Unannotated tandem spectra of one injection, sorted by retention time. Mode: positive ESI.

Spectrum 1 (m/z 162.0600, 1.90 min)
84.9598	100.0
139.9820	25.6
102.9703	17.6
138.0341	14.0
140.0299	9.2
116.9656	8.6
120.9808	5.4
143.9969	5.2
114.9564	3.8
125.9863	3.8
91.0540	3.1
80.9452	3.0
137.9872	2.7
116.9730	2.7

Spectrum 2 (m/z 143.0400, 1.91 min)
120.0236	100.0
84.9598	48.5
79.0180	42.5
88.0232	22.0
97.0076	19.8
102.9702	9.5
102.0130	7.6
70.0128	7.3
78.9971	5.3
56.9653	3.7
143.0402	3.1
120.9810	3.0
72.9374	2.8
60.9869	2.5

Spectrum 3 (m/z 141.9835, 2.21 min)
79.0181	100.0
88.0233	50.7
118.9675	26.5
70.0129	17.2
72.9374	9.8
113.9638	9.6
56.9653	8.7
59.9308	5.5
90.9477	4.7
116.9721	3.7
131.9742	3.4
60.0449	3.2
120.0237	3.0
56.9428	2.8

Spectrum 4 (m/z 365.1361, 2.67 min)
365.1357	100.0
179.1391	6.9
95.0852	6.7
336.0562	6.3
55.0664	5.2
83.0105	5.1
66.9058	5.1
62.9111	4.6

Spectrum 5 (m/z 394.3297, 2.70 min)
394.3290	100.0
227.2003	12.3
316.1995	2.2
57.0703	2.2
148.8992	1.8
136.1379	1.7

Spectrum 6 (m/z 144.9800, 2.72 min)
121.9662	100.0
62.9295	16.2
144.9822	12.5
103.9555	11.4
122.9701	1.1

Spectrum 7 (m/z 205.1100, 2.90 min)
113.9637	100.0
131.9742	47.2
154.9901	17.4
205.1088	9.8
163.0978	8.6
72.9374	7.8
116.0529	5.7
164.0816	4.3
188.0823	2.8
90.9477	2.7
162.1026	1.4
164.0934	1.4
163.0863	1.3
122.0712	1.2

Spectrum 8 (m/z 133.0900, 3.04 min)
89.0020	100.0
98.0072	74.9
117.9594	25.0
90.0007	23.3
89.0598	12.7
112.0182	12.5
99.0061	10.3
101.0115	9.5
119.9571	4.8
79.9968	4.7
107.0124	2.8
118.9676	2.8
110.0597	2.6
87.0264	2.4

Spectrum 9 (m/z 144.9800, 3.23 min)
121.9662	100.0
62.9295	17.7
144.9822	12.4
103.9556	11.4
120.9652	1.5
80.9398	1.1
122.9697	1.0

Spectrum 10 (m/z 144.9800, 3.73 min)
121.9662	100.0
62.9295	16.7
144.9822	12.2
103.9556	12.0
120.9648	2.7
122.9695	1.1

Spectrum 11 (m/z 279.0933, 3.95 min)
279.0925	100.0
219.0572	30.0
90.9766	12.0
204.0440	6.2
156.0129	6.0
172.0251	4.8

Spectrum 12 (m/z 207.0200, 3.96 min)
115.9641	100.0
133.9746	32.7
184.0015	12.4
156.9906	11.1
165.1138	7.7
165.9908	7.2
207.0163	3.0
116.9717	2.7
148.0869	2.6
58.0655	2.0
124.0868	2.0
83.0605	1.8
166.0839	1.7
138.9801	1.6

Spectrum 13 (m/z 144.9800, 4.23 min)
121.9662	100.0
62.9295	17.5
144.9822	12.8
103.9555	11.7
120.9650	2.8
131.9617	1.0

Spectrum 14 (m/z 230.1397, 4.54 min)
230.1421	100.0
189.1133	22.3
148.0867	12.1
149.0704	6.2
188.1196	5.7
120.9647	5.4
98.8867	5.1

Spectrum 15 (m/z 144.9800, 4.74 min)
121.9662	100.0
62.9295	17.1
103.9556	12.9
144.9822	12.4
120.9648	2.1
122.9697	1.1

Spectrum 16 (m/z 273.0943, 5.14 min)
273.0941	100.0
145.1234	7.0
95.9210	6.9
225.7939	6.7
68.9674	5.7
66.0957	4.9

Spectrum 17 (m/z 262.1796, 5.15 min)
262.1799	100.0
58.0656	11.5
179.0035	6.7
171.9956	5.7
135.1163	5.1
168.0387	4.9
64.8952	4.6

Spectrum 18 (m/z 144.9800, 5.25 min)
121.9661	100.0
62.9295	15.5
144.9821	13.0
103.9555	11.5
120.9651	1.7
122.9699	1.1

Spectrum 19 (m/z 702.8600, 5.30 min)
226.9518	100.0
90.9767	59.8
158.9642	56.2
366.2259	5.1
287.1859	4.9
105.1174	4.9
364.3535	4.6
153.9364	4.6
88.9806	4.2
84.0300	4.1

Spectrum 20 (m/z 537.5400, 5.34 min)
282.2780	100.0
281.2951	27.1
299.3058	20.9
90.9764	5.9
64.9780	5.9
523.1153	5.1
470.1710	5.0
158.9634	4.9
428.3208	4.8
56.0318	3.7

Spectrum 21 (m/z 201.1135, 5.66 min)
201.1147	100.0
90.9767	41.9
159.1575	8.6
64.9779	8.5
161.0938	8.4
161.0192	7.9
91.9802	7.9
119.0607	7.2
183.1123	6.5
182.1201	6.2
133.8692	6.0
51.0417	5.5

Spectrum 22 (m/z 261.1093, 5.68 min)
261.1089	100.0
192.9957	32.3
58.0655	30.1
162.9812	27.5

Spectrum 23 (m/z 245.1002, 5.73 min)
245.0997	100.0
204.0751	21.4
188.8480	4.7
215.8535	4.0

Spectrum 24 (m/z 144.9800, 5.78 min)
121.9661	100.0
62.9295	16.9
103.9555	12.1
144.9821	11.2
85.0397	1.9
122.9699	1.1

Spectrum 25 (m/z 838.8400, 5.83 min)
226.9516	100.0
158.9642	59.7
90.9767	41.4
362.9268	15.4
430.9138	8.5
294.9386	4.2
227.9554	3.6

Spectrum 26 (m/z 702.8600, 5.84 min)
226.9516	100.0
158.9641	63.2
90.9767	54.6
362.9268	13.3
294.9382	5.2
430.9145	1.7
227.9556	1.3

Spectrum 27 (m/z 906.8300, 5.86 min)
226.9516	100.0
158.9641	46.4
90.9767	36.3
362.9262	13.3
430.9156	9.1
294.9391	1.7
498.9077	1.3
191.9436	1.2
607.1111	1.1
828.5790	1.1

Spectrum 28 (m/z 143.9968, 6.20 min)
79.0180	100.0
88.0232	29.5
70.0129	28.8
56.9653	10.9
84.9598	5.8
121.9661	3.5
102.0338	2.7
61.0077	2.6
60.9581	2.2
91.0278	2.0
81.0144	1.6
80.0160	1.1

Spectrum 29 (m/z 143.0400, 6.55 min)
79.0181	100.0
120.0236	74.9
88.0232	53.4
84.9598	45.4
70.0129	20.0
97.0076	13.2
56.9653	11.1
60.9581	8.3
102.9702	8.1
102.0130	6.6
78.9972	3.5
120.9809	2.5
143.0416	2.4
118.9674	2.1

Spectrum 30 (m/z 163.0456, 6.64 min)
100.0243	100.0
140.0298	83.3
163.0463	45.0
139.9822	38.1
118.0349	34.7
84.9599	21.4
82.0139	19.5
140.9729	16.0
116.9661	13.0
121.9577	10.8
123.0407	10.4
80.9451	4.5
122.0195	3.5
141.0251	3.3

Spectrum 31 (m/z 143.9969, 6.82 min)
84.9598	100.0
122.0192	55.9
120.0236	32.1
79.0181	24.1
102.9702	19.7
88.0232	11.6
97.0077	9.4
120.9808	6.2
56.9653	3.8
70.0129	3.4
121.9662	2.6
78.9972	2.3
102.0131	2.0
143.9968	1.9

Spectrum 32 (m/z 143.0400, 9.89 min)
120.0237	100.0
84.9599	52.3
97.0077	17.7
79.0181	12.7
102.9703	8.9
102.0131	7.8
88.0233	6.5
78.9973	4.4
143.0407	3.1
120.9809	2.5
72.9374	2.1
60.9869	2.0
70.0131	1.7
56.9652	1.6

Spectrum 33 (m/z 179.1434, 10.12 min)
56.9653	100.0
179.1430	63.2
97.9913	53.7
116.0019	32.4
134.0122	3.9
155.9743	3.4
139.0179	3.3
113.9637	3.1
119.0490	2.9
131.9744	1.9
72.9375	1.9
137.0964	1.8
102.9482	1.0

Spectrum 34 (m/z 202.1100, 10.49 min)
111.9684	100.0
129.9789	55.1
119.9571	40.6
152.9953	15.2
137.9677	11.4
70.9421	10.6
202.1105	9.5
132.9692	4.3
161.0822	3.1
160.1597	2.9
161.0957	2.9
88.9526	2.8
78.9308	2.5
162.1024	2.5

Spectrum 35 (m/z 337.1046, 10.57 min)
337.1048	100.0
196.1120	98.1
182.0815	55.5
197.1152	5.3
70.0655	5.1
181.0722	4.5
103.0745	4.3
155.0720	4.2
176.0426	4.0
178.0523	3.9
109.1016	3.9
126.1015	3.8
166.1470	3.7
59.0355	3.3

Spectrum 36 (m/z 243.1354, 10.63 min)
243.1369	100.0
201.2040	13.0
178.9596	8.4
57.0703	7.3
173.0965	7.0
226.0800	6.8
199.8906	6.8
202.1109	6.3
142.9089	5.7
211.2017	5.7
52.9916	4.0

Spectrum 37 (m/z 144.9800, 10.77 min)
121.9662	100.0
62.9295	18.4
144.9822	11.7
103.9556	11.2
122.9702	1.1

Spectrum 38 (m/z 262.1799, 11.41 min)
262.1805	100.0
58.0656	9.3

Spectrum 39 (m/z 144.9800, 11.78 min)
121.9663	100.0
62.9295	16.0
144.9824	12.2
103.9557	10.9
120.9651	2.7
122.9698	1.2

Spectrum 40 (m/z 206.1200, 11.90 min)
115.9642	100.0
133.9747	34.4
184.0016	14.9
156.9909	11.8
165.9911	7.4
206.1177	6.9
165.1136	5.9
116.0530	4.5
58.0656	4.1
164.1183	3.0
116.9721	2.7
148.0870	1.6
189.0913	1.6
149.0601	1.5

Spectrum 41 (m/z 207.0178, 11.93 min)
115.9641	100.0
133.9747	32.9
184.0016	12.8
156.9908	10.7
165.9912	8.4
165.1137	5.8
116.9726	4.2
207.0177	2.9
124.0871	2.3
148.0870	2.3
166.0981	1.9
138.9802	1.6
58.0656	1.6
190.0975	1.5

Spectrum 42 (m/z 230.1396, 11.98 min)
230.1420	100.0
148.0870	22.0
189.1138	19.2
165.9632	10.7
112.9085	5.3

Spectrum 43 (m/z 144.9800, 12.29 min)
121.9662	100.0
62.9295	17.6
144.9822	13.0
103.9556	12.0
120.9650	2.4

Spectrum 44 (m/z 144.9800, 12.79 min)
121.9662	100.0
62.9295	16.7
103.9555	12.5
144.9821	12.2
120.9647	2.1
122.9695	1.1

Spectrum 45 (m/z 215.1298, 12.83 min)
215.1287	100.0
74.0966	14.4
174.1023	12.7
198.1034	7.5
173.1064	7.2
88.8720	6.4
151.9382	6.2

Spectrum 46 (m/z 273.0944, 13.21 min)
273.0943	100.0
83.0848	5.8
196.8799	5.8
129.9917	5.6
111.0916	5.3

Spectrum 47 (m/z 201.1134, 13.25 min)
201.1141	100.0
90.9767	27.9
74.0965	9.4
159.1574	8.9
69.0788	7.2
100.0443	5.8
172.1276	5.5
67.9579	5.4

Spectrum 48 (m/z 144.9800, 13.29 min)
121.9662	100.0
62.9295	16.3
144.9822	11.9
103.9555	11.2
120.9650	1.4
122.9696	1.2
80.9399	1.1

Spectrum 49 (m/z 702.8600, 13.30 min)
226.9513	100.0
158.9640	61.9
90.9766	49.5
294.9378	7.0
362.9270	6.1
681.0422	5.9
197.0174	5.0
141.8662	4.7
52.0222	4.6

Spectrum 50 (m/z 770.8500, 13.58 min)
226.9512	100.0
158.9644	64.3
90.9768	47.3
600.8911	10.0
362.9268	7.9
438.4788	7.7
227.9538	7.2
328.8896	6.5
130.8605	6.4
72.9518	6.4
64.9776	5.3

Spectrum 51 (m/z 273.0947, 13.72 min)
273.0941	100.0
230.1389	5.9
119.9481	5.4
128.8786	5.1

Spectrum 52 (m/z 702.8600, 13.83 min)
226.9517	100.0
158.9643	61.3
90.9767	56.3
362.9271	12.8
294.9377	3.8
430.9150	2.1

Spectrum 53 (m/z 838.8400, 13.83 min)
226.9517	100.0
158.9642	52.4
90.9767	38.3
362.9271	16.7
430.9124	8.3
294.9382	2.9
227.9548	1.1

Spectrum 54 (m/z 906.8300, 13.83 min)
226.9516	100.0
158.9641	54.5
90.9767	43.9
362.9271	16.5
430.9152	9.2
294.9384	1.7
704.1119	1.0

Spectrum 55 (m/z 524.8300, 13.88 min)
184.8890	100.0
252.8763	85.0
320.8643	35.7
321.8627	6.5
328.0210	5.1
106.9509	4.9
115.0268	4.9

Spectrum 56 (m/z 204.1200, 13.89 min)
113.9638	100.0
131.9744	44.9
154.9903	16.1
72.9367	5.9
163.0979	4.4
122.0714	3.7
112.9668	3.4
187.0987	3.1
90.9477	2.3
162.1027	2.0
111.9685	1.7
146.0715	1.5
130.9770	1.1

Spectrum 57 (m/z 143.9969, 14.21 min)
79.0181	100.0
88.0232	31.2
70.0129	29.3
56.9653	12.0
84.9598	6.5
121.9662	4.2
61.0077	2.6
60.9581	2.3
102.0339	2.2
91.0279	1.9
81.0144	1.7
80.0160	1.1
102.9703	1.0

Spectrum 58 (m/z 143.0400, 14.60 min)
79.0181	100.0
120.0236	62.1
88.0232	44.7
84.9598	44.1
70.0129	18.4
97.0076	12.0
56.9653	8.8
102.9703	7.8
102.0130	5.5
60.9581	5.1
78.9972	3.2
97.0284	2.1
118.9676	1.9
120.9807	1.9

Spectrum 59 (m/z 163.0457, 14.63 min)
100.0243	100.0
140.0298	73.1
163.0461	54.4
139.9823	41.0
118.0347	35.1
84.9598	24.9
82.0140	18.9
116.9663	12.4
140.9724	11.7
80.9452	10.5
121.9577	9.5
123.0405	5.1
121.0651	3.7
141.0252	3.7

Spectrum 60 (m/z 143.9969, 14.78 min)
84.9598	100.0
122.0192	59.9
120.0236	27.9
79.0180	25.2
102.9702	18.3
88.0232	13.5
97.0076	10.1
120.9808	6.0
70.0128	4.8
56.9652	4.4
121.9662	3.7
78.9972	3.1
102.0128	2.5
104.0083	1.9

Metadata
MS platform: Q Exactive
Run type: blank
Method: C18 RP-UHPLC positive, Q Exactive
Title: cheese cultures - Jan 2018
